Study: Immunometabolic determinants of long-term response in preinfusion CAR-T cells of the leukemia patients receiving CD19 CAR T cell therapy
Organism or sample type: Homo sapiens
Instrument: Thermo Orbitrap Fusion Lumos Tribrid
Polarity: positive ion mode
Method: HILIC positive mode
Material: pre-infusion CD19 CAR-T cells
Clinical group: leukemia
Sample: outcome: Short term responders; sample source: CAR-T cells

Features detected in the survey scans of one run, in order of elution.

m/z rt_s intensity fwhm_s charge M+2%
113.1072 242 4.9e5 2 - -
796.6201 242 2.1e5 15 - -
202.2266 242 9.0e4 11 - -
214.9875 243 6.0e5 64 - -
124.0869 243 9.0e5 4 - -
85.0759 243 5.8e5 2 - -
372.9790 244 8.6e4 33 - -
768.5896 245 4.2e5 14 1 -
414.9897 245 8.6e4 90 - -
178.2855 246 3.7e5 2 - -
115.0865 246 5.6e5 6 - -
116.1433 246 9.5e4 24 - -
186.2314 246 8.8e4 11 - -
85.0759 247 7.3e5 2 - -
98.0712 247 3.1e5 2 - -
796.5832 247 1.4e5 15 - -
377.2285 247 1.1e5 40 - -
537.8792 247 8.7e4 59 - -
83.0603 248 7.9e5 5 - -
158.9724 248 1.4e5 67 - -
162.9688 248 9.7e4 43 - -
482.4051 248 9.4e4 96 - -
135.0804 248 9.3e4 32 - -
100.0756 249 7.8e5 12 - -
229.0200 249 1.1e5 4 - -
122.0811 250 2.4e5 77 - -
155.9741 250 1.1e5 64 - -
202.2273 250 1.1e5 12 - -
178.2852 250 4.4e5 3 - -
780.5531 251 2.1e5 14 1 -
745.5935 251 1.0e5 22 - -
772.6209 251 9.6e4 18 - -
228.0198 252 9.8e5 79 - -
165.9653 252 3.3e5 39 - -
113.1072 252 6.1e5 11 - -
208.9906 252 1.8e5 44 - -
770.6045 252 1.7e5 14 - -
789.6174 253 6.3e5 14 1 -
798.5995 253 1.4e5 14 1 -
87.3996 253 1.4e5 10 - -
87.4014 253 8.5e4 13 - -
83.0603 254 8.3e5 5 - -
371.1012 254 1.0e5 180 - -
107.0603 254 9.8e4 37 - -
159.0277 254 9.6e4 11 - -
100.0756 254 6.3e5 4 - -
199.9991 254 2.5e5 73 - -
774.5427 254 1.8e5 7 1 -
716.5589 254 1.1e5 10 - -
435.2705 254 8.8e4 53 - -
163.9683 255 5.5e5 45 - -
772.5843 255 4.4e5 12 1 -
204.9948 255 4.3e5 44 - -
186.9931 255 2.3e5 87 - -
775.6034 255 1.8e5 10 - -
776.5581 255 1.5e5 9 - -
205.0036 255 1.3e5 41 - -
423.2715 255 1.1e5 30 - -
170.1650 256 1.2e5 19 - -
100.0756 257 7.0e5 10 - -
746.6058 257 5.0e5 13 1 12
774.5996 257 4.5e5 12 - -
757.5568 257 2.1e5 10 - -
744.5904 257 1.9e5 18 - -
124.0869 257 6.2e5 2 - -
85.0759 257 4.6e5 4 - -
718.5743 257 2.7e5 12 - -
84.5107 258 1.6e5 8 - -
753.5614 258 1.5e5 9 - -
748.5762 258 1.1e5 4 - -
756.5533 258 4.3e5 11 - -
167.9641 258 2.4e5 40 - -
754.5363 258 9.4e4 14 - -
184.0734 259 2.5e5 17 - -
139.9878 259 6.9e5 26 - -
750.5428 259 6.2e5 11 1 -
178.2845 259 5.9e5 2 - -
748.5272 259 4.4e5 7 1 -
84.5090 259 3.0e5 10 - -
752.5568 259 2.4e5 11 - -
86.0963 259 1.9e5 96 - -
719.5772 259 1.4e5 7 - -
84.6205 259 1.2e5 10 - -
246.1099 259 8.7e4 41 - -
722.5105 260 1.3e5 13 - -
98.9841 260 9.1e4 85 - -
724.5275 261 8.6e5 7 1 15
746.5689 261 6.1e5 10 1 -
85.0760 261 5.8e5 2 - -
98.0712 261 4.7e5 3 - -
202.0004 261 1.1e5 16 - -
550.6285 261 9.0e4 18 - -
730.5382 261 2.7e5 12 1 -
206.9918 261 2.4e5 45 - -
748.5798 262 9.3e4 5 - -
178.2860 263 1.1e5 10 - -
83.0603 264 8.0e5 2 - -
113.1072 264 6.8e5 8 - -
790.5376 264 2.1e5 6 1 -
720.5527 264 1.7e5 7 1 -
